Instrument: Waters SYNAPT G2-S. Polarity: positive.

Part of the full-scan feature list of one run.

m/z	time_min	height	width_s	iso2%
447.772	22.42	2.9e2	44	-
319.852	22.42	2.6e2	33	-
501.760	22.42	2.1e2	139	-
327.832	22.42	1.8e2	31	-
449.778	22.42	1.6e2	44	-
347.849	22.48	6.0e2	192	-
402.808	22.48	5.9e2	64	-
316.870	22.48	4.1e2	87	-
226.899	22.48	3.8e2	67	-
173.930	22.48	3.4e2	39	-
246.886	22.48	3.0e2	49	-
262.924	22.48	2.4e2	69	-
371.799	22.48	1.9e2	33	-
185.885	22.48	1.8e2	31	-
361.818	22.48	1.6e2	36	-
185.929	22.48	1.6e2	39	-
318.856	22.56	4.9e2	56	-
301.850	22.56	4.3e2	28	-
269.873	22.56	4.2e2	48	-
297.836	22.56	4.1e2	44	-
396.786	22.56	3.9e2	33	-
552.749	22.56	3.7e2	187	-
234.867	22.56	3.5e2	23	-
386.846	22.56	3.1e2	72	-
467.792	22.56	3.0e2	103	-
264.901	22.56	3.0e2	28	-
291.865	22.56	2.7e2	33	-
331.848	22.56	2.6e2	36	-
379.789	22.56	2.5e2	43	-
457.761	22.56	2.5e2	72	-
438.825	22.56	2.4e2	39	-
348.885	22.56	2.4e2	79	-
288.864	22.56	2.4e2	72	-
414.770	22.56	2.1e2	44	-
398.894	22.56	1.6e2	33	-
192.951	22.62	5.3e2	28	-
289.858	22.62	5.1e2	51	-
256.928	22.62	3.2e2	84	-
251.868	22.62	3.1e2	36	-
417.811	22.62	2.8e2	112	-
